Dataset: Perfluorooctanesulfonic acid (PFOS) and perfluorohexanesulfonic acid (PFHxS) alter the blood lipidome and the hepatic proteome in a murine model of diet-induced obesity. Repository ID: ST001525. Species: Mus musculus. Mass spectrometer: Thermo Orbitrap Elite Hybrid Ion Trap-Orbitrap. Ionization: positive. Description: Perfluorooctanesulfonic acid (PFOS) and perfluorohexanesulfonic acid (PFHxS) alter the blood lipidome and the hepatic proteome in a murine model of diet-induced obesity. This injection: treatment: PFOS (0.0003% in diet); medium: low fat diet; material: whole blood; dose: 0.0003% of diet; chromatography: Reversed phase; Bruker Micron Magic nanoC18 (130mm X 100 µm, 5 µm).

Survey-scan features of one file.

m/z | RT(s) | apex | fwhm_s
389.305 | 2282 | 2.4e3 | 60
354.669 | 2282 | 1.2e3 | 14
367.245 | 2282 | 1.2e3 | 29
459.096 | 2282 | 9.6e2 | 43
1259.326 | 2282 | 8.3e2 | 10
546.078 | 2284 | 2.2e3 | 176
395.363 | 2284 | 1.8e3 | 10
458.099 | 2284 | 1.7e3 | 51
354.807 | 2284 | 1.6e3 | 15
383.063 | 2284 | 1.1e3 | 38
655.381 | 2284 | 9.6e2 | 7
832.583 | 2284 | 8.0e2 | 39
530.139 | 2286 | 1.4e3 | 248
813.523 | 2286 | 8.0e2 | 15
565.086 | 2288 | 2.3e3 | 97
417.017 | 2288 | 2.0e3 | 18
457.044 | 2288 | 1.6e3 | 171
640.087 | 2288 | 1.2e3 | 88
436.282 | 2288 | 1.2e3 | 13
683.006 | 2288 | 1.0e3 | 25
355.495 | 2288 | 9.1e2 | 23
463.266 | 2288 | 8.3e2 | 13
734.568 | 2290 | 1.2e4 | 202
783.571 | 2290 | 1.0e4 | 227
806.568 | 2290 | 8.1e3 | 214
703.573 | 2290 | 5.0e3 | 186
353.344 | 2290 | 3.2e3 | 72
787.603 | 2290 | 2.5e3 | 170
387.272 | 2290 | 1.4e3 | 7
476.275 | 2290 | 1.3e3 | 49
409.329 | 2290 | 1.2e3 | 137
549.056 | 2290 | 1.2e3 | 172
354.802 | 2290 | 9.1e2 | 10
533.042 | 2290 | 9.0e2 | 21
404.943 | 2290 | 8.6e2 | 42
784.584 | 2292 | 3.7e3 | 90
503.148 | 2292 | 3.2e3 | 23
454.292 | 2292 | 2.0e3 | 43
441.104 | 2292 | 1.9e3 | 57
577.517 | 2292 | 1.8e3 | 195
450.298 | 2292 | 1.2e3 | 39
387.290 | 2292 | 9.5e2 | 21
496.200 | 2294 | 6.9e3 | 37
808.585 | 2294 | 3.6e3 | 210
363.231 | 2294 | 1.7e3 | 10
474.076 | 2294 | 1.6e3 | 80
473.057 | 2294 | 1.5e3 | 104
746.464 | 2294 | 1.5e3 | 54
425.110 | 2294 | 1.5e3 | 142
415.222 | 2294 | 1.3e3 | 24
363.250 | 2294 | 1.3e3 | 32
415.357 | 2294 | 1.1e3 | 339
354.638 | 2294 | 1.1e3 | 16
781.554 | 2294 | 1.1e3 | 135
355.337 | 2294 | 1.0e3 | 15
355.461 | 2294 | 1.0e3 | 21
786.655 | 2294 | 9.5e2 | 23
355.442 | 2294 | 7.6e2 | 25
788.615 | 2295 | 1.3e4 | 214
771.339 | 2295 | 4.4e3 | 10
807.571 | 2295 | 4.4e3 | 215
365.284 | 2295 | 3.6e3 | 108
753.611 | 2295 | 3.3e3 | 226
810.598 | 2295 | 3.0e3 | 199
706.536 | 2295 | 2.8e3 | 231
475.038 | 2295 | 1.7e3 | 72
756.550 | 2295 | 1.7e3 | 143
812.615 | 2295 | 1.5e3 | 160
427.089 | 2295 | 1.4e3 | 81
398.041 | 2295 | 1.4e3 | 56
364.261 | 2295 | 1.4e3 | 267
518.323 | 2295 | 1.1e3 | 46
370.085 | 2295 | 1.1e3 | 71
805.553 | 2295 | 1.1e3 | 181
518.182 | 2295 | 1.0e3 | 23
812.521 | 2295 | 9.3e2 | 44
790.490 | 2295 | 8.5e2 | 16
732.552 | 2298 | 3.9e3 | 210
814.630 | 2298 | 2.5e3 | 196
577.125 | 2298 | 2.4e3 | 92
367.300 | 2298 | 1.5e3 | 111
468.307 | 2298 | 1.5e3 | 29
787.667 | 2298 | 1.4e3 | 224
455.350 | 2298 | 1.4e3 | 204
469.313 | 2298 | 1.3e3 | 25
575.411 | 2298 | 1.1e3 | 13
381.315 | 2298 | 1.1e3 | 10
419.277 | 2298 | 9.4e2 | 11
811.667 | 2298 | 8.7e2 | 35
746.604 | 2298 | 8.7e2 | 50
614.888 | 2298 | 8.3e2 | 33
711.126 | 2298 | 8.1e2 | 43
786.599 | 2299 | 4.6e3 | 196
780.550 | 2299 | 2.3e3 | 139
636.398 | 2299 | 1.7e3 | 49
746.966 | 2299 | 1.4e3 | 45
763.602 | 2299 | 1.1e3 | 156
531.385 | 2299 | 1.1e3 | 37
608.390 | 2299 | 7.4e2 | 21
711.281 | 2301 | 9.2e3 | 9
545.078 | 2301 | 5.8e3 | 227
529.137 | 2301 | 3.7e3 | 254
706.325 | 2301 | 3.2e3 | 7
680.424 | 2301 | 2.2e3 | 49
804.550 | 2301 | 2.2e3 | 167
724.451 | 2301 | 1.8e3 | 52
369.336 | 2301 | 1.7e3 | 200
487.360 | 2301 | 1.2e3 | 78
768.478 | 2301 | 1.1e3 | 25
354.631 | 2301 | 9.5e2 | 25
355.401 | 2301 | 9.5e2 | 26
1075.304 | 2301 | 8.6e2 | 9
689.299 | 2302 | 2.7e3 | 7
702.437 | 2302 | 2.4e3 | 44
658.412 | 2302 | 2.1e3 | 54
367.085 | 2302 | 1.7e3 | 25
365.266 | 2302 | 1.4e3 | 15
475.073 | 2302 | 1.1e3 | 75
431.219 | 2302 | 1.0e3 | 15
361.032 | 2302 | 9.7e2 | 26
385.274 | 2305 | 8.1e3 | 16
409.293 | 2305 | 1.5e3 | 25
372.243 | 2305 | 1.3e3 | 59
784.185 | 2305 | 1.0e3 | 182
785.588 | 2307 | 1.9e3 | 238
813.683 | 2307 | 1.8e3 | 138
815.634 | 2307 | 1.4e3 | 221
926.267 | 2307 | 9.0e2 | 11
462.213 | 2309 | 2.2e3 | 44
680.926 | 2309 | 1.7e3 | 61
614.386 | 2309 | 1.4e3 | 70
764.197 | 2309 | 8.9e2 | 27
354.704 | 2309 | 7.3e2 | 22
361.272 | 2314 | 4.0e3 | 15
524.273 | 2314 | 3.6e3 | 24
493.013 | 2314 | 1.0e3 | 67
445.313 | 2314 | 1.0e3 | 35
636.900 | 2314 | 1.0e3 | 43
590.321 | 2314 | 1.0e3 | 16
355.488 | 2314 | 7.5e2 | 16
381.101 | 2317 | 1.0e4 | 39
397.042 | 2317 | 9.0e3 | 20
399.039 | 2317 | 1.4e3 | 55
623.502 | 2317 | 1.1e3 | 216
492.034 | 2317 | 9.3e2 | 88
354.741 | 2317 | 9.0e2 | 37
355.404 | 2317 | 8.0e2 | 22
489.106 | 2320 | 8.9e3 | 75
501.086 | 2320 | 2.0e3 | 61
355.478 | 2320 | 8.1e2 | 43
480.157 | 2322 | 2.3e3 | 67
390.111 | 2322 | 1.0e3 | 43
526.292 | 2323 | 6.5e3 | 31
508.281 | 2323 | 2.6e3 | 15
639.087 | 2323 | 2.5e3 | 85
548.274 | 2323 | 2.3e3 | 35
427.282 | 2323 | 1.0e3 | 21
1262.324 | 2323 | 8.0e2 | 13
813.524 | 2323 | 7.9e2 | 26
533.042 | 2323 | 7.3e2 | 7
487.351 | 2325 | 1.1e3 | 28
431.069 | 2327 | 5.9e3 | 169
480.309 | 2327 | 2.4e3 | 21
354.677 | 2327 | 1.2e3 | 20
790.620 | 2329 | 1.9e3 | 168
398.078 | 2329 | 1.8e3 | 84
473.345 | 2329 | 1.5e3 | 34
355.532 | 2329 | 8.6e2 | 21
518.323 | 2329 | 8.1e2 | 13
577.103 | 2329 | 7.4e2 | 13
429.319 | 2330 | 1.4e3 | 51
517.371 | 2330 | 1.1e3 | 21
355.470 | 2330 | 9.3e2 | 15
811.667 | 2330 | 8.3e2 | 17
473.076 | 2332 | 5.4e3 | 85
617.300 | 2332 | 1.3e3 | 9
354.817 | 2332 | 9.9e2 | 21
383.063 | 2332 | 9.8e2 | 32
354.693 | 2332 | 9.5e2 | 17
566.087 | 2332 | 9.3e2 | 33
471.078 | 2332 | 8.8e2 | 23
354.686 | 2332 | 7.4e2 | 13
566.320 | 2335 | 3.1e3 | 31
441.239 | 2335 | 2.0e3 | 15
463.221 | 2335 | 1.6e3 | 20
355.464 | 2335 | 1.2e3 | 39
425.267 | 2335 | 1.2e3 | 28
354.607 | 2335 | 1.1e3 | 13
669.154 | 2335 | 1.0e3 | 42
502.292 | 2336 | 1.1e4 | 15
429.219 | 2336 | 9.0e3 | 38
484.283 | 2336 | 4.1e3 | 12
564.089 | 2336 | 3.7e3 | 108
547.057 | 2336 | 3.3e3 | 199
481.233 | 2336 | 1.3e3 | 26
413.267 | 2336 | 1.2e3 | 30
355.320 | 2336 | 1.1e3 | 13
525.277 | 2336 | 1.1e3 | 10
812.521 | 2336 | 1.1e3 | 135
526.328 | 2338 | 6.1e3 | 38
424.264 | 2338 | 2.3e3 | 38
764.521 | 2338 | 1.6e3 | 168
359.159 | 2338 | 1.2e3 | 7
449.096 | 2338 | 9.7e2 | 45
420.031 | 2338 | 8.4e2 | 16
375.251 | 2338 | 7.9e2 | 16
403.206 | 2338 | 6.9e2 | 13
397.042 | 2340 | 8.0e3 | 11
491.085 | 2340 | 1.6e3 | 15
355.544 | 2340 | 8.9e2 | 10
393.298 | 2341 | 1.1e3 | 38
509.166 | 2341 | 9.8e2 | 30
507.248 | 2341 | 9.6e2 | 24
354.600 | 2341 | 8.4e2 | 12
462.298 | 2341 | 8.3e2 | 20
425.288 | 2343 | 3.1e3 | 52
369.125 | 2343 | 1.3e3 | 85
573.164 | 2343 | 9.0e2 | 14
612.181 | 2343 | 7.5e2 | 44
441.297 | 2343 | 7.0e2 | 28
455.120 | 2346 | 1.0e4 | 39
709.147 | 2346 | 6.4e3 | 110
762.598 | 2346 | 1.9e3 | 43
387.289 | 2346 | 1.7e3 | 13
783.166 | 2346 | 1.4e3 | 136
548.058 | 2346 | 1.4e3 | 156
354.705 | 2346 | 8.8e2 | 26
355.385 | 2346 | 8.7e2 | 21
507.101 | 2346 | 8.5e2 | 41
443.104 | 2346 | 7.9e2 | 21
370.355 | 2346 | 7.0e2 | 13
563.088 | 2349 | 1.0e4 | 108
380.135 | 2349 | 5.0e3 | 12
469.137 | 2349 | 1.4e3 | 122
515.086 | 2349 | 1.2e3 | 242
477.317 | 2349 | 1.0e3 | 48
367.070 | 2349 | 9.9e2 | 76
637.147 | 2349 | 8.6e2 | 29
399.251 | 2350 | 1.1e4 | 13
599.114 | 2350 | 8.9e3 | 11
619.096 | 2350 | 2.1e3 | 172
432.192 | 2350 | 1.7e3 | 11
605.549 | 2350 | 1.0e3 | 44
362.914 | 2350 | 7.0e2 | 35
365.135 | 2352 | 5.4e3 | 17
355.503 | 2352 | 1.2e3 | 33
704.191 | 2352 | 9.4e2 | 51
711.145 | 2353 | 2.5e3 | 109
669.416 | 2353 | 1.9e3 | 11
607.114 | 2353 | 1.9e3 | 107
489.339 | 2353 | 1.8e3 | 12
620.435 | 2353 | 1.5e3 | 10
355.561 | 2353 | 9.7e2 | 46
383.063 | 2353 | 9.3e2 | 37
499.145 | 2353 | 9.1e2 | 46
581.364 | 2356 | 4.4e3 | 13
625.391 | 2356 | 3.8e3 | 10
445.313 | 2356 | 3.4e3 | 14
476.313 | 2356 | 3.0e3 | 58
784.583 | 2356 | 2.9e3 | 52
395.099 | 2356 | 2.4e3 | 49
402.988 | 2356 | 1.5e3 | 51
483.151 | 2356 | 1.3e3 | 64
355.395 | 2356 | 1.0e3 | 21
354.643 | 2356 | 9.7e2 | 29
517.102 | 2356 | 9.5e2 | 128
765.524 | 2356 | 8.1e2 | 26
537.338 | 2361 | 8.7e3 | 15
401.288 | 2361 | 6.0e3 | 15
357.259 | 2361 | 3.1e3 | 16
463.266 | 2361 | 2.6e3 | 15
383.128 | 2361 | 1.7e3 | 21
405.222 | 2365 | 1.3e4 | 23
493.313 | 2365 | 1.1e4 | 13
419.240 | 2365 | 6.7e3 | 13
375.214 | 2365 | 5.5e3 | 13
406.350 | 2365 | 8.6e2 | 40
449.287 | 2368 | 8.0e3 | 15
355.414 | 2368 | 8.9e2 | 21
415.087 | 2369 | 1.1e4 | 9
396.068 | 2369 | 2.9e3 | 12
395.120 | 2369 | 1.6e3 | 27
354.607 | 2369 | 1.1e3 | 23
354.623 | 2369 | 8.4e2 | 37
569.341 | 2372 | 3.1e3 | 58
355.454 | 2372 | 1.3e3 | 14
427.282 | 2372 | 8.9e2 | 18
698.059 | 2372 | 7.8e2 | 15
550.328 | 2373 | 3.4e3 | 54
354.698 | 2373 | 1.2e3 | 33
383.331 | 2373 | 1.1e3 | 170
354.656 | 2373 | 1.1e3 | 68
355.568 | 2373 | 8.2e2 | 14
354.575 | 2373 | 8.1e2 | 21
383.204 | 2375 | 1.3e4 | 11
621.076 | 2375 | 1.9e3 | 197
355.333 | 2375 | 1.8e3 | 60
455.065 | 2375 | 1.8e3 | 81
768.153 | 2375 | 1.4e3 | 224
639.105 | 2375 | 1.4e3 | 102
355.399 | 2375 | 1.4e3 | 37
355.408 | 2375 | 1.0e3 | 21
784.166 | 2375 | 9.8e2 | 29
421.992 | 2375 | 8.7e2 | 15
568.338 | 2378 | 8.9e3 | 46
531.117 | 2378 | 5.3e3 | 96
494.323 | 2378 | 4.4e3 | 65
703.212 | 2378 | 2.8e3 | 229
638.108 | 2378 | 2.0e3 | 102
359.218 | 2378 | 1.5e3 | 10
355.528 | 2378 | 1.4e3 | 29
354.721 | 2378 | 1.1e3 | 42
354.733 | 2378 | 1.0e3 | 26
355.421 | 2378 | 1.0e3 | 18
455.350 | 2378 | 1.0e3 | 40
383.295 | 2378 | 9.7e2 | 29
577.103 | 2378 | 8.5e2 | 33
784.584 | 2381 | 3.2e3 | 51
547.075 | 2381 | 1.8e3 | 94
355.507 | 2381 | 1.2e3 | 45
354.799 | 2381 | 1.1e3 | 34
542.321 | 2381 | 1.1e3 | 55
363.289 | 2381 | 9.9e2 | 14
383.243 | 2381 | 9.4e2 | 17
912.234 | 2381 | 7.7e2 | 32
544.105 | 2381 | 6.9e2 | 20
364.082 | 2383 | 1.6e3 | 14
669.173 | 2383 | 1.4e3 | 80
620.097 | 2383 | 1.2e3 | 173
354.637 | 2383 | 1.0e3 | 12
493.013 | 2383 | 1.0e3 | 20
472.097 | 2383 | 7.9e2 | 33
637.107 | 2385 | 4.5e3 | 122
776.230 | 2385 | 4.4e3 | 199
520.338 | 2385 | 4.4e3 | 42
702.212 | 2385 | 4.1e3 | 229
400.342 | 2385 | 3.2e3 | 88
668.175 | 2385 | 1.6e3 | 105
501.107 | 2385 | 1.5e3 | 117
507.065 | 2385 | 1.2e3 | 189
713.106 | 2385 | 1.2e3 | 124
655.121 | 2385 | 9.6e2 | 25
567.050 | 2385 | 9.3e2 | 83
820.210 | 2385 | 8.1e2 | 23
515.122 | 2385 | 8.0e2 | 46
765.525 | 2385 | 7.1e2 | 33
628.193 | 2387 | 9.5e3 | 201
426.358 | 2387 | 3.6e3 | 79
579.291 | 2387 | 2.7e3 | 9
379.122 | 2387 | 2.2e3 | 26
719.405 | 2387 | 1.4e3 | 19
402.358 | 2387 | 1.1e3 | 54
623.093 | 2387 | 9.3e2 | 38
354.629 | 2387 | 8.2e2 | 12
582.102 | 2387 | 7.7e2 | 31
581.084 | 2387 | 7.2e2 | 18
472.060 | 2390 | 2.2e3 | 46
762.599 | 2390 | 1.4e3 | 23
545.115 | 2390 | 1.2e3 | 253
653.142 | 2390 | 9.2e2 | 23
573.164 | 2390 | 8.5e2 | 32
547.093 | 2393 | 2.1e3 | 79
675.378 | 2393 | 1.8e3 | 20
631.352 | 2393 | 1.7e3 | 16
436.197 | 2393 | 1.5e3 | 23
377.267 | 2393 | 1.3e3 | 19
355.436 | 2393 | 9.7e2 | 72
513.242 | 2393 | 9.2e2 | 33
499.146 | 2393 | 8.5e2 | 31
389.112 | 2393 | 7.7e2 | 9
367.992 | 2394 | 1.0e4 | 86
502.328 | 2394 | 3.0e3 | 48
521.342 | 2394 | 1.6e3 | 47
813.521 | 2394 | 1.5e3 | 32
587.326 | 2394 | 1.2e3 | 10
830.545 | 2394 | 1.1e3 | 10
354.644 | 2394 | 9.9e2 | 18
354.810 | 2394 | 8.9e2 | 33
747.448 | 2396 | 1.2e3 | 10
354.739 | 2396 | 1.0e3 | 50
397.078 | 2398 | 1.0e4 | 44
769.493 | 2398 | 1.5e3 | 19
355.460 | 2398 | 1.3e3 | 18
381.315 | 2398 | 1.3e3 | 13
786.519 | 2398 | 1.1e3 | 7
354.651 | 2398 | 1.0e3 | 59
355.472 | 2398 | 9.4e2 | 56
394.162 | 2399 | 2.1e3 | 13
399.075 | 2399 | 1.7e3 | 131
725.466 | 2399 | 1.7e3 | 20
354.607 | 2399 | 1.2e3 | 30
354.665 | 2399 | 1.2e3 | 41
494.184 | 2399 | 1.2e3 | 84
742.492 | 2399 | 1.1e3 | 13
361.066 | 2399 | 1.1e3 | 15
404.944 | 2399 | 1.0e3 | 127
924.268 | 2402 | 2.7e3 | 118
681.440 | 2402 | 1.4e3 | 21
354.685 | 2402 | 9.8e2 | 41
659.396 | 2402 | 9.5e2 | 10
